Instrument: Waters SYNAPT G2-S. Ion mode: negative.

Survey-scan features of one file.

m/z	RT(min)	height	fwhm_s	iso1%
272.959	0.56	1.9e5	6	25
158.978	0.56	4.9e4	5	14
114.988	0.56	1.2e4	6	-
164.935	0.59	1.7e4	4	-
232.922	0.59	7.6e3	6	-
174.956	0.59	5.9e3	6	-
180.912	0.59	4.7e3	7	-
112.985	0.60	1.4e4	7	-
193.035	0.62	4.9e3	6	-
124.007	0.65	2.1e4	5	4
215.033	0.65	6.6e3	4	-
195.051	0.67	3.3e5	4	4
135.029	0.67	3.8e4	4	4
177.040	0.67	1.6e4	4	6
165.040	0.67	1.4e4	4	-
157.036	0.67	1.4e4	4	-
451.112	0.67	1.3e4	3	23
191.056	0.67	8.8e3	3	-
161.045	0.67	7.7e3	4	-
152.002	0.67	7.0e3	3	-
377.086	0.69	1.4e5	4	10
179.056	0.69	4.5e4	4	5
351.057	0.69	3.8e4	4	12
223.046	0.69	2.2e4	4	-
341.110	0.69	1.6e4	4	-
539.140	0.69	1.2e4	4	-
209.030	0.69	1.1e4	4	-
701.193	0.69	6.1e3	4	-
131.035	0.69	4.5e3	4	-
149.045	0.71	5.2e4	4	5
191.020	0.72	2.0e5	5	5
166.018	0.72	1.1e5	5	4
173.009	0.72	7.2e4	5	5
133.014	0.72	1.7e4	4	-
154.998	0.72	1.4e4	5	7
369.104	0.72	8.5e3	4	-
115.003	0.72	8.1e3	7	-
155.046	0.72	5.4e3	7	-
117.019	0.72	5.1e3	5	-
149.009	0.74	3.8e4	5	4
196.028	0.74	2.0e4	5	6
281.028	0.74	4.8e3	4	-
224.023	0.77	2.0e4	7	9
145.014	0.77	1.8e4	5	6
271.990	0.77	1.7e4	4	-
124.007	0.77	1.4e4	5	-
101.024	0.77	6.7e3	5	7
356.063	0.77	6.6e3	4	-
159.030	0.77	4.7e3	10	-
254.982	0.79	4.7e5	3	5
175.025	0.79	8.5e4	5	5
187.072	0.79	3.7e4	6	-
405.029	0.82	4.1e4	8	11
442.985	0.82	5.0e3	5	-
191.020	0.84	1.6e6	4	5
111.008	0.84	7.3e5	4	3
129.019	0.84	4.2e4	5	5
435.960	0.84	9.2e3	4	18
130.998	0.84	8.6e3	6	-
421.003	0.84	7.6e3	8	14
383.047	0.84	6.2e3	4	15
147.030	0.85	9.5e3	9	8
243.063	0.87	9.4e3	6	-
153.030	0.87	4.7e3	4	-
167.021	0.89	8.0e4	5	-
203.997	0.91	1.7e4	3	-
467.093	0.91	1.1e4	5	18
293.034	0.92	1.9e4	5	-
351.057	0.92	1.6e4	5	14
424.050	0.92	7.8e3	7	17
238.039	0.92	6.3e3	4	-
834.362	0.92	6.1e3	4	-
428.045	0.92	6.0e3	5	15
200.986	0.95	1.2e4	5	8
249.008	0.95	1.1e4	4	-
188.002	0.95	6.0e3	6	-
387.019	0.97	4.7e3	6	13
369.008	0.99	8.0e3	3	15
159.030	1.02	6.3e4	4	5
188.056	1.02	3.3e4	4	6
115.040	1.02	2.2e4	4	6
128.035	1.02	9.3e3	4	6
220.976	1.02	8.7e3	4	-
170.046	1.02	5.8e3	4	-
249.008	1.04	1.5e4	4	9
281.028	1.05	8.4e3	4	11
359.099	1.07	5.4e3	4	20
285.062	1.07	4.5e3	4	-
222.992	1.09	8.8e4	3	6
330.084	1.09	6.1e3	4	16
160.061	1.09	5.2e3	6	-
260.024	1.11	7.7e4	5	-
157.014	1.11	3.3e4	5	6
175.025	1.11	2.2e4	5	6
282.006	1.11	6.0e3	5	-
205.035	1.13	1.2e4	5	10
117.019	1.13	5.8e3	6	-
147.030	1.15	1.6e4	9	7
263.023	1.17	3.9e4	4	9
179.046	1.17	5.5e3	3	-
303.030	1.19	2.8e4	4	11
524.114	1.20	5.8e3	4	19
222.992	1.20	5.5e3	5	-
267.109	1.22	6.1e3	3	-
245.114	1.22	5.8e3	4	12
265.120	1.24	1.0e5	4	11
227.068	1.25	1.7e4	4	-
279.996	1.27	2.9e5	5	6
425.042	1.29	9.2e3	5	-
161.045	1.32	3.4e4	5	6
324.073	1.32	1.7e4	5	15
344.041	1.32	7.6e3	4	-
143.035	1.32	4.7e3	6	8
267.074	1.33	6.3e3	3	-
328.046	1.35	3.2e4	3	11
188.002	1.37	6.5e4	3	6
174.077	1.39	8.5e3	4	8
204.981	1.40	1.3e5	4	5
125.024	1.40	1.1e4	4	4
358.079	1.42	1.2e4	4	16
234.992	1.42	1.1e4	4	-
252.055	1.42	6.1e3	4	13
319.068	1.44	5.2e4	4	11
182.046	1.44	1.7e4	3	-
138.056	1.44	7.4e3	3	-
424.039	1.44	6.2e3	7	16
215.104	1.45	4.3e4	5	8
205.035	1.45	6.6e3	5	10
413.110	1.45	6.3e3	5	25
173.093	1.45	4.5e3	5	-
194.049	1.50	1.3e4	4	11
237.091	1.50	7.8e3	4	-
174.077	1.50	7.7e3	5	-
216.088	1.50	5.3e3	7	10
329.088	1.52	9.9e3	3	-
363.205	1.53	6.2e3	3	-
463.111	1.53	5.6e3	3	21
230.115	1.55	2.3e4	4	-
187.109	1.55	7.9e3	4	-
142.051	1.57	8.3e3	4	-
218.997	1.59	3.8e4	4	-
204.981	1.59	1.4e4	4	-
268.050	1.59	7.5e3	3	-
238.021	1.59	6.1e3	5	11
258.992	1.60	1.5e4	6	-
283.069	1.62	5.8e4	3	11
211.038	1.62	8.1e3	3	-
252.055	1.62	7.9e3	6	-
151.026	1.62	7.7e3	3	-
315.073	1.62	6.3e3	4	-
202.072	1.64	6.9e4	5	-
263.023	1.64	6.2e3	5	-
218.997	1.65	4.7e4	5	8
147.066	1.65	1.6e4	5	-
206.049	1.65	9.7e3	5	-
270.110	1.65	5.6e3	5	-
215.104	1.68	8.5e4	4	-
131.035	1.68	1.8e4	4	-
111.008	1.68	7.1e3	9	7
263.077	1.68	7.0e3	18	10
281.125	1.68	6.8e3	5	-
264.055	1.68	6.8e3	5	-
205.035	1.68	6.1e3	5	-
283.142	1.70	1.8e4	5	-
137.024	1.70	7.8e3	6	-
338.090	1.70	6.4e3	5	12
296.101	1.70	5.9e3	5	-
299.077	1.70	5.2e3	5	-
203.002	1.72	2.6e4	4	-
340.104	1.72	1.2e4	6	-
331.067	1.72	7.4e3	4	16
293.088	1.72	4.6e3	3	-
342.084	1.72	4.6e3	3	-
365.136	1.73	1.0e4	3	-
142.051	1.73	8.6e3	3	-
173.045	1.73	6.2e3	4	-
566.259	1.73	4.6e3	3	-
301.057	1.75	3.8e5	3	9
235.083	1.75	4.8e4	3	-
113.024	1.75	2.5e4	4	-
477.126	1.75	1.5e4	3	18
175.025	1.75	1.2e4	5	5
246.992	1.75	9.3e3	4	-
305.083	1.75	8.4e3	3	-
277.084	1.75	6.9e3	5	-
285.062	1.75	6.8e3	3	-
249.062	1.75	6.3e3	4	-
386.121	1.75	6.2e3	4	-
294.066	1.75	5.2e3	5	-
125.024	1.75	4.4e3	4	-
380.063	1.77	3.0e5	3	13
507.137	1.77	1.6e5	3	17
263.023	1.77	1.0e5	4	8
229.119	1.77	3.4e4	4	-
188.093	1.77	2.3e4	4	9
249.008	1.77	1.5e4	4	-
232.976	1.77	1.3e4	5	-
201.010	1.77	1.2e4	3	-
204.030	1.77	6.5e3	4	-
187.109	1.77	4.7e3	4	-
343.067	1.77	4.7e3	4	-
259.130	1.79	2.0e4	4	-
220.976	1.79	1.0e4	4	-
466.061	1.79	6.2e3	4	20
402.045	1.79	6.1e3	4	-
317.136	1.79	4.8e3	4	-
413.109	1.79	4.5e3	5	-
315.072	1.80	6.2e4	7	12
161.045	1.80	4.8e4	3	-
144.066	1.80	2.9e4	3	-
220.065	1.80	2.4e4	4	-
401.110	1.80	2.1e4	5	-
337.029	1.80	2.0e4	4	10
183.030	1.80	8.5e3	4	-
178.984	1.80	7.4e3	4	-
310.097	1.80	7.1e3	4	-
101.024	1.80	6.3e3	3	-
295.131	1.82	1.1e5	5	11
199.007	1.82	4.9e4	4	-
214.072	1.82	3.9e4	4	-
255.051	1.82	2.8e4	4	-
206.997	1.82	1.5e4	6	-
287.125	1.82	1.1e4	4	-
277.039	1.82	5.3e3	4	-
218.103	1.84	2.2e5	6	-
357.083	1.84	1.2e5	5	-
274.003	1.84	2.1e4	4	-
165.032	1.84	1.7e4	4	-
279.109	1.84	6.6e3	5	-
200.003	1.84	6.4e3	5	-
180.034	1.84	5.2e3	4	-
232.976	1.87	5.0e4	5	7
216.981	1.87	4.7e4	4	8
128.035	1.87	2.0e4	4	-
208.065	1.87	1.1e4	4	-
176.038	1.87	1.0e4	4	-
137.024	1.87	9.5e3	7	-
242.013	1.87	9.0e3	4	-
271.130	1.87	8.4e3	7	-
218.997	1.87	7.1e3	5	-
265.088	1.87	6.8e3	4	-
241.036	1.87	6.2e3	6	-
277.120	1.87	6.1e3	6	-
305.034	1.87	6.1e3	6	-
194.046	1.87	5.2e3	6	-
233.012	1.88	4.5e4	6	7
303.072	1.88	3.3e4	5	13
328.068	1.88	1.4e4	5	-
264.091	1.88	1.3e4	5	-
153.019	1.88	1.1e4	5	7
355.151	1.88	6.7e3	3	-
246.992	1.90	2.9e5	4	6
308.081	1.90	1.2e5	3	-
167.035	1.90	3.5e4	3	8
203.002	1.90	1.2e4	4	-
152.011	1.90	6.9e3	3	-
261.008	1.92	6.2e5	4	7
217.018	1.92	2.7e5	4	-
204.030	1.92	1.3e5	4	-
160.040	1.92	1.3e5	4	7
137.061	1.92	1.6e4	4	-
123.045	1.92	6.5e3	5	-
278.070	1.92	5.3e3	5	-
272.060	1.93	2.9e4	4	11
276.055	1.93	1.4e4	4	-
274.040	1.93	6.8e3	3	-
369.084	1.93	4.6e3	3	-
230.997	1.95	1.8e6	4	-
151.040	1.95	1.0e5	4	6
232.994	1.95	5.7e4	4	6
484.984	1.95	1.2e4	3	-
323.135	1.95	1.1e4	3	-
187.007	1.95	7.2e3	4	-
107.050	1.95	5.6e3	5	-
308.117	1.95	5.6e3	4	-
258.992	1.97	4.0e4	4	9
371.099	1.97	3.0e4	5	15
238.075	1.97	2.3e4	4	-
315.072	1.97	9.1e3	4	-
345.040	1.97	8.7e3	4	-
302.034	1.97	8.3e3	4	-
202.018	1.97	7.6e3	4	-
179.035	1.97	5.6e3	4	-
455.070	1.97	5.4e3	4	-
609.148	1.97	4.7e3	3	30
204.981	1.99	1.3e5	4	5
329.031	1.99	9.4e4	3	-
181.051	1.99	7.0e4	3	9
286.003	1.99	3.1e4	4	11
163.040	1.99	1.2e4	4	-
125.024	1.99	1.2e4	4	-
304.050	1.99	1.2e4	3	-
399.094	1.99	7.5e3	3	-
135.045	1.99	7.2e3	6	-
355.067	1.99	6.6e3	7	21
203.997	1.99	6.3e3	3	-
176.038	1.99	5.1e3	6	-
264.091	1.99	4.8e3	4	-
333.120	1.99	4.5e3	3	-
324.073	2.00	5.2e4	5	-
216.981	2.00	1.9e4	6	-
335.135	2.00	1.7e4	5	15
414.141	2.00	1.3e4	7	-
382.058	2.00	1.3e4	6	20
299.077	2.00	5.9e3	5	-
137.024	2.00	5.6e3	6	-
306.102	2.00	5.1e3	5	-
152.035	2.00	5.1e3	4	-
403.198	2.00	4.8e3	4	-
144.045	2.02	5.4e4	5	10
433.115	2.02	4.3e4	5	20
269.024	2.02	1.1e4	4	-
303.019	2.02	7.6e3	5	13
223.062	2.02	7.1e3	5	-
188.986	2.05	1.7e6	6	5
109.029	2.05	1.9e5	6	4
400.963	2.05	1.3e4	4	-
227.997	2.05	7.4e3	6	-
278.107	2.07	4.2e4	5	13
285.062	2.07	3.2e4	5	12
176.002	2.07	8.9e3	3	-
156.067	2.07	5.4e3	6	-
329.088	2.07	5.1e3	5	-
336.073	2.08	3.6e5	4	12
160.040	2.08	7.5e4	4	7
175.025	2.08	3.6e4	4	6
365.146	2.08	3.5e4	6	-
113.024	2.08	2.3e4	4	5
358.055	2.08	6.6e3	3	-
190.054	2.08	4.7e3	7	-
228.088	2.08	4.5e3	4	-
247.028	2.10	1.3e5	4	8
242.049	2.10	3.1e4	4	-
292.086	2.10	1.8e4	4	14
231.999	2.10	1.5e4	6	-
274.130	2.10	1.3e4	5	-
167.071	2.10	1.2e4	4	-
293.016	2.10	9.2e3	6	10
293.124	2.10	8.2e3	5	-
212.002	2.10	7.4e3	3	-
497.077	2.10	6.5e3	3	-
408.091	2.12	1.4e5	3	14
158.082	2.12	7.4e4	4	6
261.008	2.12	6.4e4	5	9
242.997	2.12	6.3e4	4	8
341.088	2.12	2.9e4	5	16
272.060	2.12	2.8e4	3	-
204.981	2.12	2.2e4	4	-
163.040	2.12	1.9e4	5	8
407.102	2.12	1.3e4	3	-
333.029	2.12	8.6e3	3	-
119.051	2.12	7.5e3	4	-
206.046	2.12	7.2e3	3	-
162.056	2.12	6.1e3	4	-
383.099	2.12	5.3e3	3	-
273.008	2.13	1.5e5	4	9
275.023	2.13	5.9e4	4	9
175.061	2.13	5.6e4	4	-
193.050	2.13	3.0e4	5	8
233.012	2.13	8.8e3	4	-
433.115	2.15	1.7e4	5	21
153.019	2.15	5.9e3	5	-
443.168	2.17	4.9e4	3	18
319.140	2.17	2.5e4	5	14
258.992	2.17	2.1e4	7	9
313.087	2.17	1.7e4	3	-
455.069	2.17	8.6e3	4	21
179.035	2.17	5.7e3	8	-
220.061	2.17	5.4e3	5	-
172.991	2.19	6.7e5	6	5
294.102	2.19	6.0e4	3	11
617.167	2.19	1.5e4	3	-
281.114	2.19	1.2e4	5	-
375.131	2.19	9.5e3	5	-
457.183	2.19	6.1e3	3	-
386.146	2.19	5.6e3	4	-
241.119	2.19	5.1e3	7	-
255.089	2.19	5.1e3	5	-
368.973	2.19	4.6e3	5	-
387.167	2.20	6.9e4	4	16
252.088	2.20	3.8e4	5	12
403.198	2.20	1.5e4	5	23
308.099	2.23	1.2e5	5	9
308.078	2.23	6.4e4	5	-
239.997	2.23	2.9e4	10	10
158.082	2.23	2.4e4	4	-
305.070	2.23	1.9e4	5	12
160.040	2.23	1.7e4	11	9
203.002	2.23	1.4e4	5	7
261.088	2.23	1.2e4	5	-
228.124	2.23	1.2e4	7	-
363.167	2.23	1.1e4	5	17
435.142	2.23	5.3e3	4	-
401.157	2.25	3.1e4	3	18
399.167	2.25	1.7e4	7	20
113.024	2.25	7.9e3	9	-
485.113	2.25	5.5e3	3	21
193.035	2.25	4.9e3	5	-
338.089	2.27	1.2e5	3	13
215.002	2.27	1.1e4	5	9
